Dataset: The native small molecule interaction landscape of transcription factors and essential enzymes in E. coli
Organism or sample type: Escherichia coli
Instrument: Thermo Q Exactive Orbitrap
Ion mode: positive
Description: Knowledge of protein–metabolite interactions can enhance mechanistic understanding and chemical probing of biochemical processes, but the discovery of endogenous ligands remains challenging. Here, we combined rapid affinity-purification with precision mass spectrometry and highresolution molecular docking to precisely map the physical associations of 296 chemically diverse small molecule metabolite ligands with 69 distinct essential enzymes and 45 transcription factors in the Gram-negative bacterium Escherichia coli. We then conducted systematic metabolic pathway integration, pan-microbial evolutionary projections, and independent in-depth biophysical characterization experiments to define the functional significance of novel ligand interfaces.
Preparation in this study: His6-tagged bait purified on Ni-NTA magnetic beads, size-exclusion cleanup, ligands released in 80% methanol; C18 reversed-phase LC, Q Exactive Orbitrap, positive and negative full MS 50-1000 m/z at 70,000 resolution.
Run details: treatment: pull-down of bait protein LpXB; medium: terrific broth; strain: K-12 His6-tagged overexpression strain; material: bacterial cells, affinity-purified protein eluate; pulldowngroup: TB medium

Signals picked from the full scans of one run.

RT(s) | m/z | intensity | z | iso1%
63 | 307.114 | 3.2e5 | - | -
63 | 370.891 | 3.0e5 | - | -
63 | 193.044 | 2.6e5 | - | -
63 | 420.019 | 2.5e5 | - | -
63 | 802.814 | 2.3e5 | - | -
63 | 1268.631 | 2.2e5 | - | -
63 | 726.759 | 2.1e5 | - | -
65 | 302.904 | 4.9e6 | - | -
65 | 286.060 | 3.6e6 | - | -
65 | 276.913 | 1.6e6 | - | -
65 | 563.960 | 1.2e6 | - | -
65 | 261.130 | 1.1e6 | - | -
65 | 422.884 | 7.5e5 | - | -
65 | 498.014 | 5.9e5 | - | -
65 | 299.916 | 4.7e5 | - | -
65 | 448.886 | 4.5e5 | - | -
65 | 638.832 | 4.3e5 | - | -
65 | 519.996 | 4.2e5 | - | -
65 | 616.851 | 4.1e5 | - | -
65 | 687.960 | 4.1e5 | - | -
65 | 665.978 | 3.7e5 | - | -
65 | 598.814 | 3.6e5 | - | -
65 | 744.796 | 3.5e5 | - | -
65 | 682.796 | 3.4e5 | - | -
65 | 128.992 | 3.0e5 | - | -
65 | 181.023 | 2.9e5 | - | -
65 | 868.797 | 2.8e5 | - | -
65 | 784.815 | 2.7e5 | - | -
65 | 731.924 | 2.4e5 | - | -
65 | 139.084 | 2.2e5 | - | -
65 | 343.900 | 1.7e5 | - | -
66 | 235.237 | 3.5e8 | 1 | 13
66 | 236.235 | 3.1e6 | - | -
66 | 476.007 | 7.4e5 | - | -
66 | 1370.648 | 6.6e5 | - | -
66 | 848.718 | 5.3e5 | - | -
66 | 528.848 | 4.7e5 | - | -
66 | 554.850 | 4.6e5 | - | -
66 | 1494.647 | 3.9e5 | - | -
66 | 118.157 | 3.6e5 | - | -
66 | 291.119 | 3.0e5 | - | -
66 | 510.887 | 2.9e5 | - | -
66 | 157.083 | 2.9e5 | - | -
66 | 1334.552 | 2.9e5 | - | -
66 | 844.722 | 2.9e5 | - | -
66 | 888.740 | 2.8e5 | - | -
66 | 594.869 | 1.9e5 | - | -
67 | 234.917 | 9.8e7 | 1 | 3
67 | 168.945 | 4.0e7 | 1 | 1
67 | 318.899 | 2.0e7 | 1 | 3
67 | 402.881 | 1.5e7 | 1 | 5
67 | 424.863 | 1.5e7 | 1 | 5
67 | 486.863 | 9.5e6 | 1 | 6
67 | 296.917 | 8.7e6 | 1 | 5
67 | 570.846 | 8.6e6 | 1 | 8
67 | 314.902 | 8.4e6 | 1 | 3
67 | 508.845 | 7.7e6 | 1 | 6
67 | 464.882 | 6.7e6 | 1 | 6
67 | 548.864 | 6.6e6 | 1 | 7
67 | 632.846 | 6.5e6 | 1 | 8
67 | 654.828 | 6.4e6 | 1 | 7
67 | 592.827 | 6.4e6 | 1 | 7
67 | 526.882 | 6.2e6 | 1 | 6
67 | 252.927 | 5.7e6 | 1 | 3
67 | 380.899 | 5.5e6 | 1 | 6
67 | 676.809 | 5.5e6 | 1 | 8
67 | 716.828 | 5.1e6 | 1 | 9
67 | 800.810 | 3.7e6 | 1 | 11
67 | 720.773 | 3.7e6 | 1 | 11
67 | 738.810 | 3.5e6 | 1 | 11
67 | 884.792 | 3.2e6 | 1 | 12
67 | 906.774 | 3.2e6 | 1 | 14
67 | 1136.738 | 3.2e6 | 1 | 13
67 | 1052.756 | 2.8e6 | 1 | 18
67 | 954.682 | 2.8e6 | 1 | 12
67 | 968.774 | 2.6e6 | 1 | 15
67 | 822.791 | 2.4e6 | 1 | 13
67 | 990.756 | 2.4e6 | 1 | 15
67 | 698.764 | 2.2e6 | 1 | 10
67 | 694.846 | 2.1e6 | 1 | 10
67 | 1158.720 | 2.0e6 | 1 | 20
67 | 1220.721 | 2.0e6 | 1 | 16
67 | 448.861 | 2.0e6 | - | -
67 | 742.755 | 1.9e6 | 1 | 10
67 | 610.864 | 1.9e6 | 1 | 12
67 | 928.756 | 1.9e6 | - | -
67 | 212.935 | 1.8e6 | - | -
67 | 760.792 | 1.8e6 | - | -
67 | 514.832 | 1.6e6 | - | -
67 | 1012.737 | 1.5e6 | 1 | 14
67 | 150.127 | 1.4e6 | - | -
67 | 1242.703 | 1.4e6 | - | -
67 | 1096.720 | 1.4e6 | 1 | 17
67 | 778.828 | 1.3e6 | 1 | 15
67 | 976.663 | 1.2e6 | - | -
67 | 358.917 | 1.2e6 | - | -
67 | 1264.684 | 1.2e6 | 1 | 23
67 | 1326.685 | 1.2e6 | 1 | 25
67 | 910.721 | 1.1e6 | - | -
67 | 870.698 | 1.1e6 | - | -
